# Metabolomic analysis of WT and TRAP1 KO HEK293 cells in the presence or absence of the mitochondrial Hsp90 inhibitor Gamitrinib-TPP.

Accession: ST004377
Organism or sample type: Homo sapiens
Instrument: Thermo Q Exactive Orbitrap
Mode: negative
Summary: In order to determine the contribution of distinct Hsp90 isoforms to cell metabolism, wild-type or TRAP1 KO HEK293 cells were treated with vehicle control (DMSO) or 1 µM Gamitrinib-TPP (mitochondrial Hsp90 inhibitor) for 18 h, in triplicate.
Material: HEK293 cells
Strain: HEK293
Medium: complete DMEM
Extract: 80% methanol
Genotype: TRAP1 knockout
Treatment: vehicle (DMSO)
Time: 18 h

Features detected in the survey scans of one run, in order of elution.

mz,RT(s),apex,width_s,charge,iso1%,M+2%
180.034,541,1.1e5,18,-,-,-
146.039,541,5.0e4,18,-,-,-
220.996,541,3.0e4,48,-,-,-
185.057,541,3.0e4,31,-,-,-
485.003,541,2.6e4,10,-,-,-
426.961,541,2.5e4,12,-,-,-
187.072,542,2.5e5,18,-,-,-
381.009,542,9.8e4,68,-,-,-
343.062,542,5.3e4,19,-,-,-
84.009,542,2.5e4,72,-,-,-
153.017,544,1.4e5,20,-,-,-
202.026,544,6.4e4,132,-,-,-
98.967,544,3.4e4,58,-,-,-
392.055,544,3.3e4,15,-,-,-
236.992,544,3.3e4,54,-,-,-
185.155,544,2.7e4,17,-,-,-
150.056,544,2.3e4,49,-,-,-
338.998,544,2.3e4,26,-,-,-
261.059,545,1.3e5,23,-,-,-
239.077,545,1.2e5,24,-,-,-
171.027,545,7.6e4,27,-,-,-
217.037,545,3.3e4,19,-,-,-
229.052,545,3.1e4,16,-,-,-
181.061,545,2.6e4,19,-,-,-
174.993,546,7.4e4,71,-,-,-
235.020,546,3.1e4,23,-,-,-
133.014,546,2.4e4,24,-,-,-
215.043,546,2.3e4,10,-,-,-
183.027,547,3.9e4,17,-,-,-
142.026,547,3.7e4,37,-,-,-
84.045,547,3.5e4,16,-,-,-
192.959,547,3.2e4,62,-,-,-
129.970,547,2.9e4,66,-,-,-
70.030,547,2.8e4,12,-,-,-
95.014,547,2.7e4,23,-,-,-
332.034,547,2.5e4,11,-,-,-
382.112,547,2.4e4,11,-,-,-
312.823,547,2.3e4,25,-,-,-
144.030,549,2.3e5,27,-,-,-
299.006,549,1.8e5,71,-,-,-
320.011,549,1.7e5,17,-,-,-
367.105,549,1.7e5,15,1,17,-
176.002,549,8.5e4,20,-,-,-
141.012,549,7.5e4,23,-,-,-
310.052,549,7.4e4,18,-,-,-
204.004,549,6.8e4,19,-,-,-
158.082,549,6.2e4,29,-,-,-
147.043,549,6.2e4,14,-,-,-
168.028,549,5.9e4,21,-,-,-
302.122,549,5.4e4,16,-,-,-
250.031,549,3.8e4,18,-,-,-
141.024,549,3.7e4,68,-,-,-
225.062,549,3.3e4,25,-,-,-
321.080,549,3.3e4,21,-,-,-
324.094,549,3.0e4,15,-,-,-
304.035,549,2.3e4,11,-,-,-
74.025,550,2.8e5,20,-,-,-
283.029,550,2.7e5,25,1,9,-
71.014,550,2.4e5,23,-,-,-
278.125,550,2.3e5,14,1,18,-
231.023,550,1.5e5,15,-,-,-
315.081,550,9.2e4,11,-,-,-
203.023,550,8.2e4,90,-,-,-
203.067,550,7.1e4,12,-,-,-
448.058,550,6.4e4,23,-,-,-
382.029,550,5.1e4,20,-,-,-
366.109,550,4.8e4,14,-,-,-
431.105,550,4.6e4,9,-,-,-
206.103,550,3.8e4,14,-,-,-
265.031,550,2.8e4,17,-,-,-
277.033,550,2.6e4,12,-,-,-
349.102,551,1.1e5,11,-,-,-
218.033,551,8.7e4,21,-,-,-
104.035,551,7.3e4,16,-,-,-
341.172,551,5.1e4,14,-,-,-
423.175,551,4.5e4,11,-,-,-
442.050,551,2.5e4,12,-,-,-
183.103,551,2.4e4,62,-,-,-
202.049,552,8.3e4,18,-,-,-
360.047,552,7.0e4,18,-,-,-
282.034,552,6.0e4,20,-,-,-
146.054,552,5.2e4,16,-,-,-
338.056,552,4.4e4,16,-,-,-
256.094,552,4.0e4,11,-,-,-
320.028,552,3.9e4,19,-,-,-
365.135,552,3.7e4,11,-,-,-
322.078,552,2.9e4,16,-,-,-
383.123,554,2.7e5,11,1,24,-
284.052,554,1.5e5,20,-,-,-
405.105,554,1.3e5,12,1,21,-
149.045,554,9.9e4,21,-,-,-
278.044,554,9.9e4,17,-,-,-
420.059,554,5.2e4,17,-,-,-
248.054,554,5.1e4,16,-,-,-
421.078,554,4.1e4,12,-,-,-
399.096,554,3.9e4,12,-,-,-
487.108,554,3.9e4,12,-,-,-
240.022,554,3.7e4,14,-,-,-
502.062,554,3.3e4,16,-,-,-
366.055,555,1.3e5,20,-,-,-
238.025,555,1.0e5,18,-,-,-
276.055,555,8.2e4,18,-,-,-
265.044,555,6.4e4,14,-,-,-
182.071,555,5.1e4,19,-,-,-
300.026,555,4.4e4,20,-,-,-
464.032,555,2.9e4,20,-,-,-
330.057,555,2.9e4,16,-,-,-
547.129,555,2.4e4,12,-,-,-
189.041,556,3.0e5,15,1,9,-
426.076,556,1.2e5,20,1,17,-
354.032,556,6.9e4,14,-,-,-
361.007,556,5.9e4,25,-,-,-
508.080,556,4.1e4,23,-,-,-
324.044,556,3.1e4,19,-,-,-
360.094,556,2.9e4,20,-,-,-
140.010,556,2.7e4,63,-,-,-
530.061,556,2.5e4,20,-,-,-
91.004,556,2.3e4,56,-,-,-
124.991,557,1.7e5,18,-,-,-
124.004,557,9.7e4,49,-,-,-
226.083,557,2.6e4,8,-,-,-
135.045,559,1.1e5,36,-,-,-
114.031,560,6.4e4,19,-,-,-
190.015,560,3.9e4,98,-,-,-
149.024,560,3.3e4,63,-,-,-
153.056,560,2.6e4,22,-,-,-
321.043,561,5.6e4,13,-,-,-
276.932,561,2.8e4,24,-,-,-
171.078,562,3.0e4,13,-,-,-
215.067,562,2.7e4,9,-,-,-
239.040,564,1.1e5,17,-,-,-
362.146,564,3.5e4,12,-,-,-
97.004,564,3.3e4,22,-,-,-
230.103,564,3.2e4,20,-,-,-
233.078,564,3.0e4,11,-,-,-
403.046,564,2.5e4,13,-,-,-
181.080,566,3.0e4,5,-,-,-
545.015,566,2.9e4,32,-,-,-
132.067,566,2.6e4,24,-,-,-
210.038,568,1.7e5,5,-,-,-
310.902,568,1.2e5,5,-,-,-
135.045,568,9.7e4,11,-,-,-
141.012,568,8.9e4,39,-,-,-
292.946,568,8.2e4,21,-,-,-
115.021,568,7.8e4,8,-,-,-
133.014,568,6.5e4,5,-,-,-
233.924,568,6.3e4,19,-,-,-
292.892,568,5.2e4,7,-,-,-
234.922,568,5.1e4,17,-,-,-
142.975,568,4.3e4,77,-,-,-
314.928,568,3.6e4,29,-,-,-
195.906,568,2.6e4,21,-,-,-
119.947,568,2.5e4,21,-,-,-
150.020,568,2.5e4,48,-,-,-
173.957,569,3.3e5,30,-,-,-
140.986,569,1.4e5,118,-,-,-
102.056,569,9.3e4,26,-,-,-
168.078,569,7.9e4,13,-,-,-
218.963,569,4.2e4,30,-,-,-
302.948,569,4.1e4,28,-,-,-
340.924,569,2.9e4,22,-,-,-
211.931,569,2.9e4,24,-,-,-
155.947,569,2.7e4,27,-,-,-
236.953,569,2.7e4,17,-,-,-
132.954,569,2.5e4,27,-,-,-
157.025,570,3.0e5,13,1,8,-
210.932,570,2.7e5,30,-,-,-
235.954,570,2.5e5,22,-,-,-
192.034,570,1.2e5,20,-,-,-
285.046,570,8.7e4,15,-,-,-
363.023,570,2.4e4,13,-,-,-
99.006,572,2.9e5,39,-,-,-
178.072,572,1.0e5,19,-,-,-
463.012,572,6.1e4,47,-,-,-
371.137,572,5.1e4,11,-,-,-
323.096,572,5.0e4,13,-,-,-
142.996,572,5.0e4,29,-,-,-
336.899,572,4.2e4,25,-,-,-
224.078,572,4.0e4,16,-,-,-
227.077,572,3.7e4,16,-,-,-
246.110,572,2.8e4,11,-,-,-
244.067,573,2.7e5,15,-,-,-
254.961,573,1.5e5,38,-,-,-
214.049,573,1.5e5,17,-,-,-
262.955,573,8.7e4,31,-,-,-
173.057,573,8.3e4,12,-,-,-
286.974,573,7.5e4,38,-,-,-
233.978,573,6.1e4,31,-,-,-
447.035,573,4.1e4,42,-,-,-
551.032,573,2.6e4,29,-,-,-
450.980,573,2.4e4,25,-,-,-
154.947,574,2.6e5,31,-,-,-
241.093,574,2.0e5,17,1,10,-
143.991,574,1.2e5,37,-,-,-
145.062,574,8.6e4,12,-,-,-
209.934,574,7.4e4,28,-,-,-
234.976,574,4.8e4,40,-,-,-
181.010,576,1.7e5,30,-,-,-
286.912,576,1.3e5,20,-,-,-
313.931,576,8.6e4,20,-,-,-
